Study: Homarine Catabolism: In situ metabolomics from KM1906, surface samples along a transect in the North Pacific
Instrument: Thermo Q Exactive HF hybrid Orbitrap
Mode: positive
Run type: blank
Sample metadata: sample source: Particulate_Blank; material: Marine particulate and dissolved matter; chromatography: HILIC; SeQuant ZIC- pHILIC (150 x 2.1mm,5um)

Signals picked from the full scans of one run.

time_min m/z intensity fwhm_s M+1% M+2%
9.87 199.014 4.9e4 22 - -
9.87 686.565 4.3e4 6 - -
9.89 601.020 4.5e4 5 - -
9.89 97.040 4.4e4 15 - -
9.89 607.560 3.9e4 10 - -
9.89 89.072 3.5e4 15 - -
9.89 236.987 3.0e4 6 - -
9.90 212.074 7.0e4 8 - -
9.90 174.011 6.0e4 37 - -
9.90 761.027 4.9e4 7 - -
9.90 415.558 4.0e4 14 - -
9.90 360.507 4.0e4 5 - -
9.90 73.066 3.1e4 16 - -
9.92 523.562 8.7e4 16 - -
9.92 504.049 5.1e4 23 - -
9.92 219.960 4.7e4 28 - -
9.92 186.971 4.1e4 54 - -
9.92 123.959 3.4e4 8 - -
9.92 204.054 3.4e4 8 - -
9.93 94.546 1.6e5 13 - -
9.95 97.085 5.7e4 21 - -
9.95 345.003 5.3e4 17 - -
9.98 309.552 5.1e4 24 - -
9.99 95.049 6.2e4 5 - -
9.99 602.018 5.4e4 11 - -
9.99 724.014 4.6e4 17 - -
9.99 290.269 3.5e4 9 - -
10.01 71.038 1.9e5 31 - -
10.01 160.133 9.2e4 11 - -
10.01 227.289 6.3e4 18 - -
10.01 663.059 5.9e4 7 - -
10.01 582.556 5.0e4 13 - -
10.01 279.159 4.1e4 15 - -
10.01 136.047 3.4e4 14 - -
10.02 64.017 4.0e4 11 - -
10.02 221.957 3.9e4 14 - -
10.04 763.023 4.3e4 15 - -
10.04 758.031 3.5e4 6 - -
10.05 445.554 4.6e4 13 - -
10.08 178.123 8.8e4 21 - -
10.08 144.138 4.1e4 6 - -
10.08 118.123 4.0e4 5 - -
10.10 718.023 1.5e5 100 - -
10.10 95.050 5.8e4 6 - -
10.10 657.067 5.3e4 25 - -
10.10 200.002 3.6e4 9 - -
10.11 129.066 1.8e5 15 - -
10.11 368.496 7.3e4 8 - -
10.11 396.045 6.3e4 19 - -
10.11 343.042 4.9e4 25 - -
10.13 147.100 1.3e5 26 - -
10.13 142.007 8.4e4 22 - -
10.13 159.031 3.5e4 4 - -
10.14 504.049 5.8e4 14 - -
10.14 607.561 4.8e4 12 - -
10.14 362.554 3.7e4 8 - -
10.16 93.041 5.1e4 18 - -
10.16 135.102 4.5e4 5 - -
10.16 684.568 3.5e4 8 - -
10.17 199.014 6.7e4 20 - -
10.17 217.963 4.2e4 12 - -
10.19 445.554 3.7e4 5 - -
10.20 197.122 6.1e4 22 - -
10.20 226.053 5.7e4 21 - -
10.20 223.977 4.5e4 10 - -
10.20 284.048 4.1e4 8 - -
10.22 236.149 8.7e4 15 - -
10.22 99.056 3.4e4 6 - -
10.23 157.170 6.9e4 25 - -
10.25 792.572 6.1e4 8 - -
10.25 446.553 6.0e4 35 - -
10.25 360.507 5.4e4 11 - -
10.25 215.088 5.4e4 8 - -
10.25 159.030 4.6e4 5 - -
10.25 313.143 4.0e4 7 - -
10.25 492.324 3.5e4 8 - -
10.26 95.049 7.2e4 5 - -
10.26 421.049 5.3e4 15 - -
10.26 233.112 5.0e4 16 - -
10.26 105.045 4.1e4 11 - -
10.26 392.287 3.9e4 16 - -
10.28 93.022 7.9e4 78 - -
10.28 91.030 7.1e4 112 - -
10.28 870.078 6.4e4 23 - -
10.28 172.955 4.8e4 16 - -
10.28 724.013 4.2e4 14 - -
10.30 212.074 9.0e4 15 - -
10.30 141.074 7.4e4 5 - -
10.30 98.072 7.2e4 24 - -
10.30 420.051 4.9e4 11 - -
10.30 97.085 4.6e4 14 - -
10.30 709.571 4.6e4 7 - -
10.30 343.042 4.0e4 7 - -
10.30 95.546 3.6e4 7 - -
10.31 476.549 8.0e4 8 - -
10.31 823.068 5.4e4 15 - -
10.31 104.107 5.1e4 15 - -
10.34 194.070 4.8e4 6 - -
10.34 213.981 3.8e4 18 - -
10.36 153.984 1.4e5 38 - -
10.36 90.092 7.5e4 25 - -
10.36 157.987 6.8e4 35 - -
10.36 167.958 5.6e4 15 - -
10.36 96.056 4.9e4 11 - -
10.36 162.113 3.7e4 6 - -
10.36 166.136 3.5e4 10 - -
10.37 555.555 1.7e5 49 - -
10.37 602.018 9.3e4 11 - -
10.37 419.052 5.1e4 6 - -
10.37 346.039 4.7e4 20 - -
10.39 159.065 5.5e4 8 - -
10.40 236.987 5.9e4 6 - -
10.40 105.091 4.5e4 10 - -
10.42 242.223 6.6e4 14 - -
10.42 216.095 5.8e4 64 - -
10.42 77.039 3.6e4 7 - -
10.43 685.567 7.2e4 15 - -
10.43 529.553 5.5e4 23 - -
10.43 107.071 4.7e4 15 - -
10.43 149.060 4.3e4 15 - -
10.46 743.563 6.8e4 17 - -
10.46 559.050 6.2e4 5 - -
10.46 159.030 5.5e4 15 - -
10.48 686.565 9.3e4 24 - -
10.48 399.042 5.6e4 22 - -
10.48 345.003 4.0e4 7 - -
10.48 560.048 3.7e4 9 - -
10.48 142.052 3.2e4 13 - -
10.49 95.049 8.3e4 14 - -
10.49 194.070 5.0e4 9 - -
10.51 710.571 1.3e5 13 - -
10.51 396.045 7.2e4 26 - -
10.51 608.558 6.3e4 20 - -
10.52 169.072 1.7e5 20 - -
10.52 339.345 7.1e4 12 - -
10.52 767.066 7.0e4 4 - -
10.52 313.983 5.4e4 6 - -
10.52 688.563 5.1e4 10 - -
10.52 124.055 4.0e4 10 - -
10.54 737.571 1.4e5 22 - -
10.54 265.177 1.1e5 10 - -
10.54 817.076 6.7e4 5 - -
10.54 603.017 4.8e4 4 - -
10.54 200.044 4.7e4 34 - -
10.54 122.097 3.8e4 5 - -
10.55 663.059 7.0e4 35 - -
10.55 143.154 5.3e4 21 - -
10.55 156.138 4.2e4 9 - -
10.57 359.508 6.1e4 22 - -
10.58 90.061 8.7e4 21 - -
10.58 792.571 8.2e4 9 - -
10.58 245.096 7.7e4 43 - -
10.58 90.526 7.6e4 26 - -
10.58 200.962 5.2e4 17 - -
10.58 451.046 4.7e4 4 - -
10.58 200.002 4.7e4 5 - -
10.60 666.055 1.7e5 36 - -
10.60 607.560 6.8e4 25 - -
10.60 343.042 6.2e4 16 - -
10.60 165.961 5.4e4 5 - -
10.61 95.049 7.2e4 11 - -
10.63 113.108 1.8e5 25 - -
10.63 176.128 9.0e4 12 - -
10.63 419.052 6.9e4 13 - -
10.63 362.555 6.4e4 8 - -
10.63 346.039 5.1e4 8 - -
10.64 183.099 5.9e4 12 - -
10.64 709.572 5.1e4 7 - -
10.66 101.108 8.8e4 11 - -
10.66 119.090 3.7e4 4 - -
10.67 556.554 9.5e4 44 - -
10.67 227.295 7.8e4 12 - -
10.67 158.154 6.0e4 11 - -
10.67 196.067 3.4e4 12 - -
10.69 502.052 1.5e5 57 - -
10.69 221.957 5.3e4 13 - -
10.69 93.041 4.6e4 17 - -
10.69 877.067 4.2e4 12 - -
10.70 367.497 9.1e4 37 - -
10.72 743.564 7.8e4 8 - -
10.72 284.048 6.5e4 8 - -
10.72 445.554 4.8e4 8 - -
10.73 821.070 1.3e5 19 - -
10.75 817.076 9.8e4 13 - -
10.76 661.063 1.0e5 26 - -
10.76 876.070 1.0e5 35 - -
10.76 763.024 8.2e4 9 - -
10.76 736.573 8.0e4 15 - -
10.76 603.017 6.4e4 10 - -
10.76 177.055 5.4e4 12 - -
10.76 217.089 5.4e4 14 - -
10.76 163.075 5.2e4 12 - -
10.78 475.551 1.1e5 8 - -
10.78 228.232 4.0e4 4 - -
10.79 872.076 1.6e5 19 - -
10.79 528.554 1.5e5 25 - -
10.79 742.563 1.4e5 13 - -
10.79 550.562 1.3e5 27 - -
10.79 598.023 1.0e5 9 - -
10.79 792.571 8.9e4 18 - -
10.79 687.564 8.3e4 11 - -
10.79 366.499 8.1e4 24 - -
10.79 793.570 8.1e4 17 - -
10.79 469.560 7.6e4 20 - -
10.79 167.958 6.1e4 13 - -
10.79 166.098 5.7e4 26 - -
10.79 451.046 4.7e4 6 - -
10.81 363.553 1.7e5 48 - -
10.81 654.073 1.7e5 74 - -
10.82 602.068 1.2e5 13 - -
10.82 252.144 1.0e5 11 - -
10.82 286.045 8.5e4 51 - -
10.82 399.042 6.6e4 17 - -
10.82 345.003 5.3e4 5 - -
10.84 212.074 9.4e4 13 - -
10.84 91.055 4.4e4 14 - -
10.84 170.951 4.2e4 4 - -
10.85 72.081 1.3e5 11 - -
10.85 764.022 7.9e4 6 - -
10.87 95.049 7.8e4 23 - -
10.88 232.044 1.7e5 32 - -
10.88 613.051 8.7e4 22 - -
10.88 291.038 6.5e4 31 - -
10.88 210.058 5.2e4 8 - -
10.88 124.033 5.1e4 30 - -
10.90 112.062 6.2e4 7 - -
10.91 709.572 1.0e5 14 - -
10.91 870.079 9.1e4 10 - -
10.91 343.042 5.8e4 8 - -
10.91 423.546 5.7e4 9 - -
10.93 738.570 1.9e5 26 - -
10.93 527.556 1.8e5 13 - -
10.93 474.553 1.7e5 32 - -
10.93 548.067 1.7e5 25 - -
10.93 601.069 1.7e5 44 - -
10.93 577.563 1.7e5 10 - -
10.93 122.072 1.3e5 6 - -
10.93 230.047 1.3e5 75 - -
10.93 602.017 1.2e5 22 - -
10.93 819.073 1.1e5 28 - -
10.93 507.046 1.0e5 40 - -
10.93 396.045 9.1e4 14 - -
10.93 605.563 8.9e4 43 - -
10.93 607.560 8.8e4 23 - -
10.93 823.068 8.4e4 18 - -
10.93 101.108 8.2e4 4 - -
10.93 766.067 7.7e4 6 - -
10.93 362.555 6.4e4 7 - -
10.93 245.096 6.4e4 7 - -
10.93 795.568 5.9e4 10 - -
10.93 418.054 5.7e4 8 - -
10.93 105.091 4.9e4 34 - -
10.93 142.004 4.5e4 14 - -
10.93 123.966 4.0e4 5 - -
10.94 581.557 1.7e5 26 48 -
10.94 94.066 1.5e5 6 - -
10.94 368.546 1.2e5 17 - -
10.94 606.561 1.0e5 51 - -
10.94 199.014 9.9e4 18 - -
10.94 684.569 9.9e4 21 - -
10.94 603.017 9.6e4 13 - -
10.94 234.041 8.0e4 35 - -
10.94 743.564 8.0e4 5 - -
10.94 346.039 6.1e4 21 - -
10.94 439.013 5.3e4 6 - -
10.94 504.048 5.1e4 15 - -
10.94 105.045 4.5e4 31 - -
10.96 422.548 1.8e5 33 - -
10.96 741.566 1.7e5 22 - -
10.96 227.295 1.0e5 20 - -
10.96 100.113 9.8e4 5 - -
10.96 358.510 6.7e4 14 - -
10.96 120.066 5.7e4 13 - -
10.97 524.560 1.9e5 32 - -
10.97 874.074 1.8e5 8 69 -
10.97 390.055 1.4e5 26 - -
10.97 209.981 1.4e5 18 - -
10.97 523.561 1.3e5 17 - -
10.97 873.075 1.2e5 27 - -
10.97 685.568 1.1e5 7 - -
10.97 73.035 1.1e5 18 - -
10.97 314.544 1.1e5 27 - -
10.97 663.059 9.8e4 10 - -
10.97 725.050 9.4e4 26 - -
10.97 269.976 6.3e4 5 - -
10.97 194.070 5.8e4 13 - -
10.97 500.006 5.7e4 13 - -
10.99 87.092 1.5e5 8 - -
10.99 172.007 1.5e5 21 - -
10.99 131.118 1.3e5 4 - -
10.99 227.292 9.0e4 40 - -
10.99 502.002 7.2e4 10 - -
11.00 170.010 1.8e5 18 - -
11.00 761.027 1.7e5 13 - -
11.00 759.030 1.6e5 13 - -
11.00 115.087 1.5e5 6 - -
11.00 162.113 1.4e5 4 - -
11.00 762.025 1.4e5 17 - -
11.00 103.087 1.1e5 4 - -
11.00 871.077 1.0e5 32 - -
11.00 130.980 9.6e4 14 - -
11.00 576.564 8.7e4 41 - -
11.00 85.077 8.7e4 4 - -
11.00 736.573 8.7e4 9 - -
11.00 234.990 7.0e4 14 - -
11.00 160.977 5.7e4 11 - -
11.02 73.532 1.4e5 107 - -
11.02 760.028 1.4e5 15 - -
11.02 599.021 1.3e5 16 - -
11.02 185.981 1.3e5 13 - -
11.02 132.984 1.3e5 12 - -
11.02 758.031 1.2e5 11 - -
11.02 763.024 1.2e5 13 75 -
11.02 219.960 1.2e5 20 - -
11.02 186.971 1.1e5 13 - -
11.02 200.002 9.4e4 17 - -
11.02 91.543 8.6e4 12 - -
11.02 174.011 8.0e4 27 - -
11.02 167.958 7.2e4 11 - -
11.02 83.536 7.2e4 13 - -
11.02 135.965 7.0e4 8 - -
11.02 446.552 6.6e4 22 - -
11.02 415.557 6.5e4 8 - -
11.02 97.077 5.1e4 51 - -
11.03 128.983 1.2e5 17 - -
11.03 722.052 8.8e4 70 - -
11.03 184.968 8.6e4 24 - -
11.03 360.507 7.9e4 10 - -
11.03 213.981 7.5e4 21 - -
11.03 236.987 7.5e4 24 - -
11.03 440.012 6.9e4 20 - -
11.03 172.955 6.9e4 19 - -
11.03 182.987 3.9e4 6 - -
11.05 182.970 9.1e4 12 - -
11.05 474.502 4.6e4 9 - -
11.05 208.984 4.2e4 9 - -
11.06 174.988 1.7e5 17 - -
11.06 600.020 1.6e5 14 - -
11.06 366.499 7.7e4 10 - -
11.06 188.968 6.9e4 13 - -
11.06 170.951 5.9e4 6 - -
11.06 722.018 5.6e4 8 - -
11.08 133.968 1.2e5 15 - -
11.08 165.961 8.3e4 20 - -
11.08 76.027 7.1e4 5 - -
11.08 365.500 5.1e4 5 - -
11.08 134.981 5.0e4 6 - -
11.09 598.023 9.5e4 12 - -
11.09 158.975 5.7e4 17 - -
11.09 248.903 5.3e4 8 - -
11.11 98.072 1.5e5 25 - -
11.11 293.923 1.4e5 9 - -
11.11 176.992 1.1e5 16 - -
11.11 716.025 9.7e4 6 - -
11.11 718.023 9.2e4 7 - -
11.11 368.496 9.0e4 5 - -
11.11 217.963 8.7e4 43 - -
11.11 97.017 8.3e4 5 - -
11.11 221.957 7.9e4 19 - -
11.11 250.900 4.4e4 5 - -
11.11 202.004 3.8e4 6 - -
11.12 265.930 1.5e5 7 - -
11.12 185.031 1.5e5 10 - -
11.12 295.928 1.4e5 4 - -
11.12 254.901 1.2e5 7 - -
11.12 198.965 1.1e5 10 - -
11.12 263.933 1.0e5 8 - -
11.12 385.849 1.0e5 5 - -
11.12 266.914 1.0e5 11 - -
11.12 162.076 9.4e4 7 - -
11.12 236.926 9.1e4 11 - -
11.12 267.926 8.9e4 14 - -
11.12 234.929 8.7e4 8 - -
11.12 383.852 8.3e4 8 - -
11.12 110.072 8.2e4 16 - -
11.12 277.906 7.8e4 5 - -
11.12 301.906 7.4e4 10 - -
11.12 303.903 6.5e4 7 - -
11.12 264.916 5.4e4 5 - -
11.12 100.087 4.4e4 5 - -
11.12 299.909 4.1e4 6 - -
11.12 61.062 3.8e4 9 - -
11.14 117.991 1.9e5 8 - -
11.14 130.047 1.8e5 7 - -
11.14 156.077 1.6e5 14 - -
11.14 145.001 1.3e5 10 - -
11.14 144.004 1.3e5 8 - -
11.14 275.956 1.2e5 10 - -
11.14 101.978 1.2e5 9 - -
11.14 277.953 1.2e5 8 - -
11.14 294.885 1.2e5 5 - -
11.14 119.988 8.9e4 7 - -
11.14 401.827 8.8e4 9 - -
11.14 197.096 8.1e4 7 - -
11.14 292.888 6.5e4 7 - -
11.14 279.950 6.0e4 6 - -
11.14 157.939 5.4e4 6 - -
11.14 163.012 5.1e4 7 - -
11.14 202.041 4.5e4 6 - -
11.14 269.931 4.0e4 4 - -
